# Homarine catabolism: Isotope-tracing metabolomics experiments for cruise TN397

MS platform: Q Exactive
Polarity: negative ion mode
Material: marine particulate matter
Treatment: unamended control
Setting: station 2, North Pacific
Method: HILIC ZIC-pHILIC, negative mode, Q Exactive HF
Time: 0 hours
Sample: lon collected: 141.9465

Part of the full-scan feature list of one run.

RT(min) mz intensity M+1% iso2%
13.72 243.100 5.5e4 - -
13.72 133.984 5.4e4 - -
13.72 149.035 4.6e4 - -
13.74 140.965 1.1e5 - -
13.74 61.036 8.2e4 - -
13.75 85.003 4.4e4 - -
13.77 114.019 1.9e5 - -
13.77 66.017 5.4e4 - -
13.77 172.051 5.3e4 - -
13.77 162.030 5.1e4 - -
13.77 82.048 4.7e4 - -
13.77 96.984 4.3e4 - -
13.78 92.959 4.6e4 - -
13.78 122.054 4.6e4 - -
13.80 61.037 7.1e4 - -
13.80 113.023 4.4e4 - -
13.81 156.942 1.1e5 - -
13.81 126.019 4.3e4 - -
13.85 108.044 5.9e4 - -
13.86 289.033 8.7e4 - -
13.88 97.972 5.1e4 - -
13.89 110.035 5.5e5 6 -
13.89 138.066 3.5e5 - -
13.89 179.056 2.8e5 - -
13.89 137.035 2.1e5 - -
13.89 94.004 1.3e5 - -
13.89 150.030 1.3e5 - -
13.89 148.062 1.1e5 - -
13.89 241.012 8.5e4 - -
13.89 80.024 8.0e4 - -
13.89 84.044 7.4e4 - -
13.89 164.065 6.7e4 - -
13.89 207.088 6.4e4 - -
13.89 176.057 6.4e4 - -
13.89 123.030 5.6e4 - -
13.89 93.020 4.6e4 - -
13.89 168.041 4.5e4 - -
13.91 109.051 5.8e4 - -
13.92 90.009 5.5e5 - -
13.92 137.046 1.2e5 - -
13.92 119.048 5.6e4 - -
13.92 99.055 5.1e4 - -
13.94 61.001 3.5e5 - -
13.94 134.071 2.1e5 - -
13.94 108.056 2.0e5 - -
13.94 173.083 1.9e5 - -
13.94 107.037 1.4e5 - -
13.94 161.083 1.4e5 - -
13.94 228.089 1.4e5 - -
13.94 100.039 1.3e5 - -
13.94 164.082 1.1e5 - -
13.94 146.054 9.5e4 - -
13.94 213.089 9.5e4 - -
13.94 93.045 9.3e4 - -
13.94 151.050 8.8e4 - -
13.94 143.035 8.8e4 - -
13.94 196.062 8.6e4 - -
13.94 135.019 7.6e4 - -
13.94 121.059 7.6e4 - -
13.94 147.056 7.5e4 - -
13.94 112.051 7.0e4 - -
13.94 203.057 6.7e4 - -
13.94 255.100 6.4e4 - -
13.94 199.062 6.3e4 - -
13.94 188.094 6.3e4 - -
13.94 223.074 5.3e4 - -
13.94 220.084 5.2e4 - -
13.94 165.041 5.1e4 - -
13.94 167.057 4.9e4 - -
13.94 171.138 4.6e4 - -
13.97 98.035 1.6e5 - -
13.99 177.078 2.4e5 - -
13.99 104.024 1.4e5 - -
13.99 164.046 1.4e5 - -
13.99 135.067 1.4e5 - -
13.99 96.019 6.6e4 - -
13.99 149.035 5.7e4 - -
13.99 219.088 5.5e4 - -
13.99 241.084 4.4e4 - -
14.00 149.046 2.8e5 - -
14.00 84.008 2.0e5 - -
14.00 85.003 6.7e4 - -
14.00 125.071 6.4e4 - -
14.00 141.030 5.9e4 - -
14.00 139.062 5.2e4 - -
14.02 150.066 5.1e5 - -
14.02 171.067 4.6e5 - -
14.02 79.029 1.0e5 - -
14.02 180.077 6.8e4 - -
14.02 80.011 4.9e4 - -
14.02 124.059 4.6e4 - -
14.04 97.040 4.9e5 - -
14.04 162.067 3.8e5 - -
14.04 116.024 2.5e5 - -
14.04 161.046 2.0e5 - -
14.04 185.083 1.2e5 - -
14.04 151.062 9.6e4 - -
14.04 205.073 8.5e4 - -
14.04 116.034 7.9e4 - -
14.04 243.100 7.1e4 - -
14.04 115.050 6.9e4 - -
14.04 237.089 6.6e4 - -
14.04 217.073 5.8e4 - -
14.04 123.038 5.5e4 - -
14.04 103.029 4.7e4 - -
14.04 224.094 4.4e4 - -
14.07 114.055 4.6e4 - -
14.08 170.047 4.4e4 - -
14.10 191.057 9.0e4 - -
14.13 61.002 3.6e5 - -
14.13 214.081 9.3e4 - -
14.13 180.957 7.5e4 - -
14.13 93.020 4.9e4 - -
14.13 229.084 4.8e4 - -
14.16 96.056 2.8e5 - -
14.16 117.020 1.3e5 - -
14.16 92.032 1.3e5 - -
14.16 134.981 7.6e4 - -
14.16 118.004 5.3e4 - -
14.17 65.997 4.3e5 - -
14.17 121.040 3.4e5 - -
14.17 152.046 1.7e5 - -
14.17 166.062 1.5e5 - -
14.17 127.050 1.4e5 - -
14.17 139.050 1.3e5 - -
14.17 174.067 1.1e5 - -
14.17 110.024 1.1e5 - -
14.17 154.061 9.4e4 - -
14.17 218.105 6.6e4 - -
14.17 149.054 6.4e4 - -
14.17 139.062 5.6e4 - -
14.17 155.045 5.4e4 - -
14.17 108.032 5.4e4 - -
14.17 156.041 4.9e4 - -
14.19 72.008 1.1e5 - -
14.19 206.952 6.7e4 - -
14.19 96.984 5.3e4 - -
14.19 168.077 5.3e4 - -
14.22 83.032 4.4e4 - -
14.24 141.030 5.3e4 - -
14.25 72.992 1.2e5 - -
14.25 158.035 6.7e4 - -
14.25 93.000 5.0e4 - -
14.25 103.029 4.4e4 - -
14.27 76.990 1.5e5 - -
14.28 200.057 8.4e4 - -
14.28 133.984 6.8e4 - -
14.30 61.004 8.9e4 - -
14.30 200.986 5.3e4 - -
14.30 99.055 4.2e4 - -
14.31 168.981 1.2e5 - -
14.33 160.062 1.3e5 - -
14.33 112.039 9.7e4 - -
14.33 241.084 5.4e4 - -
14.33 137.071 5.2e4 - -
14.34 75.993 1.3e5 - -
14.34 142.040 1.0e5 - -
14.34 82.960 5.9e4 - -
14.34 190.974 5.1e4 - -
14.36 96.044 8.6e4 - -
14.36 117.045 8.1e4 - -
14.36 213.089 7.4e4 - -
14.38 132.983 2.2e5 - -
14.38 112.014 7.7e4 - -
14.38 172.070 5.5e4 - -
14.39 168.041 5.1e4 - -
14.41 94.040 9.2e4 - -
14.41 115.014 7.7e4 - -
14.41 123.030 5.8e4 - -
14.41 229.084 5.7e4 - -
14.41 68.024 5.5e4 - -
14.41 199.062 4.9e4 - -
14.41 214.933 4.3e4 - -
14.42 61.001 4.5e5 - -
14.44 148.961 1.9e5 - -
14.44 141.030 4.6e4 - -
14.44 218.068 4.4e4 - -
14.45 138.030 1.5e5 - -
14.45 117.020 1.1e5 - -
14.45 87.019 8.8e4 - -
14.45 61.004 6.1e4 - -
14.45 162.030 5.3e4 - -
14.45 135.970 4.9e4 - -
14.45 168.077 4.7e4 - -
14.47 228.070 4.3e4 - -
14.48 172.976 7.5e4 - -
14.48 102.055 6.8e4 - -
14.48 123.038 4.7e4 - -
14.50 122.071 6.4e4 - -
14.50 96.032 4.3e4 - -
14.52 213.089 8.3e4 - -
14.52 135.038 6.1e4 - -
14.53 210.078 1.0e5 - -
14.53 180.077 4.9e4 - -
14.55 103.998 5.3e4 - -
14.56 185.046 5.4e4 - -
14.58 159.067 4.7e5 - -
14.58 175.062 4.2e5 - -
14.58 108.019 4.2e5 - -
14.58 186.078 4.1e5 - -
14.58 147.067 3.9e5 - -
14.58 189.078 3.0e5 - -
14.58 119.024 2.7e5 - -
14.58 160.051 2.6e5 - -
14.58 87.008 2.6e5 - -
14.58 172.062 2.5e5 - -
14.58 198.078 2.3e5 - -
14.58 110.043 2.2e5 - -
14.58 135.055 2.1e5 - -
14.58 120.019 1.8e5 - -
14.58 173.046 1.7e5 - -
14.58 117.020 1.7e5 - -
14.58 201.078 1.6e5 - -
14.58 178.062 1.3e5 - -
14.58 188.057 1.3e5 - -
14.58 158.046 1.3e5 - -
14.58 95.060 1.2e5 - -
14.58 158.072 1.2e5 - -
14.59 98.024 3.6e5 - -
14.59 144.056 2.8e5 - -
14.59 146.071 2.4e5 - -
14.59 190.073 1.6e5 - -
14.61 61.017 4.3e5 - -
14.61 118.941 3.5e5 - -
14.62 111.055 5.6e5 - -
14.65 226.890 3.4e5 - -
14.67 316.861 5.3e5 - -
14.67 84.008 4.4e5 - -
14.67 95.951 4.3e5 - -
14.68 93.033 4.7e5 - -
14.68 124.954 3.8e5 - -
14.68 232.874 2.7e5 - -
14.70 73.028 3.7e5 - -
14.71 620.850 4.8e5 - -
14.73 314.876 3.4e5 - -
14.73 97.029 3.1e5 - -
14.76 198.919 4.2e5 - -
14.78 67.029 3.4e5 - -
14.78 213.073 2.2e5 - -
14.81 69.008 4.9e5 - -
14.81 125.035 4.0e5 - -
14.81 162.066 3.9e5 - -
14.82 65.997 5.5e5 - -
14.84 226.054 4.4e5 - -
14.85 87.044 3.9e5 - -
14.87 61.115 4.9e5 - -
14.87 73.028 3.5e5 - -
14.87 91.021 2.9e5 - -
14.88 94.029 2.5e5 - -
14.88 135.055 2.1e5 - -
14.88 226.890 1.9e5 - -
14.91 97.040 5.2e5 - -
14.91 75.008 5.1e5 - -
14.91 172.062 2.9e5 - -
14.93 96.942 5.7e5 - -
14.93 89.013 3.6e5 - -
14.93 146.072 3.0e5 - -
14.93 198.078 2.1e5 - -
14.93 94.004 1.7e5 - -
14.95 143.107 2.3e5 - -
14.95 115.039 1.6e5 - -
14.96 152.917 5.2e5 - -
14.96 73.016 5.2e5 - -
14.98 115.075 4.9e5 - -
14.98 187.062 3.0e5 - -
14.98 139.050 1.7e5 - -
14.98 119.060 1.6e5 - -
14.99 118.941 3.6e5 - -
15.01 128.034 2.0e5 - -
15.01 154.965 1.7e5 - -
15.01 127.050 1.5e5 - -
15.02 249.970 1.0e5 - -
15.04 150.066 5.6e5 - -
15.04 113.035 2.5e5 - -
15.04 97.010 2.2e5 - -
15.04 131.043 9.4e4 - -
15.04 96.044 6.8e4 - -
15.06 76.969 1.5e5 - -
15.07 254.894 7.3e4 - -
15.10 185.046 6.0e4 - -
15.12 336.846 5.6e4 - -
15.14 103.998 9.1e4 - -
15.14 158.055 4.6e4 - -
15.15 171.138 6.2e4 - -
15.15 108.044 5.2e4 - -
15.17 107.037 1.1e5 - -
15.17 88.039 4.5e4 - -
15.18 126.019 5.9e4 - -
15.20 191.019 2.3e5 - -
15.21 184.976 1.8e5 - -
15.21 72.992 1.2e5 - -
15.21 61.027 1.1e5 - -
15.23 176.082 6.2e4 - -
15.23 205.159 5.9e4 - -
15.23 241.084 4.7e4 - -
15.23 103.029 4.5e4 - -
15.26 165.040 6.9e4 - -
15.26 91.039 5.3e4 - -
15.28 128.967 9.3e4 - -
15.29 119.048 4.9e4 - -
15.29 182.057 4.6e4 - -
15.29 118.004 4.6e4 - -
15.31 213.089 6.1e4 - -
15.31 111.008 4.6e4 - -
15.34 76.990 1.1e5 - -
15.34 115.006 7.3e4 - -
15.34 82.960 5.7e4 - -
15.34 96.019 5.1e4 - -
15.34 168.041 4.6e4 - -
15.36 123.030 7.3e4 - -
15.36 85.003 5.7e4 - -
15.37 61.001 1.7e5 - -
15.37 214.080 9.8e4 - -
15.37 230.105 6.5e4 - -
15.37 155.045 5.2e4 - -
15.40 146.035 1.6e5 - -
15.40 199.062 6.6e4 - -
15.40 232.874 5.5e4 - -
15.42 61.004 8.4e4 - -
15.42 138.937 5.4e4 - -
15.42 93.000 4.5e4 - -
15.43 95.979 1.6e5 - -
15.43 94.963 4.9e4 - -
15.47 189.041 6.7e4 - -
15.47 237.124 5.1e4 - -
15.47 178.073 5.0e4 - -
15.50 90.009 5.2e5 - -
15.50 213.089 7.8e4 - -
15.50 229.084 7.4e4 - -
15.50 173.009 6.3e4 - -
15.50 197.083 6.1e4 - -
15.50 139.014 5.1e4 - -
15.51 214.081 8.3e4 - -
15.51 185.046 6.4e4 - -
15.51 238.879 5.9e4 - -
15.51 172.051 5.9e4 - -
15.51 218.105 4.8e4 - -
15.51 125.071 4.8e4 - -
15.58 157.011 5.0e4 - -
15.59 207.088 5.4e4 - -
15.59 156.041 5.3e4 - -
15.61 141.066 5.1e4 - -
15.61 133.984 4.8e4 - -
15.62 76.987 5.7e5 - -
15.62 61.005 6.6e4 - -
15.62 61.043 5.6e4 - -
15.62 96.019 5.5e4 - -
15.65 176.932 6.6e4 - -
15.65 210.908 5.6e4 - -
15.65 99.008 4.8e4 - -
15.67 175.024 1.5e5 - -
15.67 61.027 8.8e4 - -
15.71 68.024 1.2e5 - -
15.72 93.019 1.2e5 - -
15.72 214.081 1.1e5 - -
15.72 126.019 5.7e4 - -
15.72 112.003 5.6e4 - -
15.74 73.016 4.6e5 - -
15.74 139.050 1.6e5 - -
15.74 96.019 1.1e5 - -
15.74 92.013 5.9e4 - -
15.74 109.003 4.6e4 - -
15.75 157.015 5.7e5 - -
15.77 61.998 1.2e5 - -
15.77 141.001 1.0e5 - -
15.77 122.024 5.7e4 - -
15.78 210.059 2.1e5 - -
15.78 133.059 1.5e5 - -
15.78 188.057 1.1e5 - -
15.78 200.094 1.0e5 - -
15.78 162.030 8.4e4 - -
15.78 69.016 5.5e4 - -
15.80 189.078 3.3e5 - -
15.80 146.035 2.3e5 - -
15.80 178.062 1.7e5 - -
15.80 216.089 1.7e5 - -
15.80 158.046 1.6e5 - -
15.80 156.056 1.5e5 - -
15.80 142.040 1.4e5 - -
15.80 174.067 1.3e5 - -
15.80 151.050 1.2e5 - -
15.80 196.062 1.2e5 - -
15.80 225.089 1.1e5 - -
15.80 158.035 1.1e5 - -
15.80 191.057 1.0e5 - -
15.80 132.019 1.0e5 - -
15.80 155.035 9.3e4 - -
15.80 176.046 9.2e4 - -
15.80 112.014 8.9e4 - -
15.80 230.105 8.4e4 - -
15.80 237.089 8.3e4 - -
15.80 243.100 8.3e4 - -
15.80 188.094 7.5e4 - -
15.80 211.073 6.9e4 - -
15.80 123.030 6.8e4 - -
15.80 129.045 6.4e4 - -
15.80 139.062 6.3e4 - -
15.80 141.066 6.0e4 - -
15.80 229.084 6.0e4 - -
15.80 170.046 5.9e4 - -
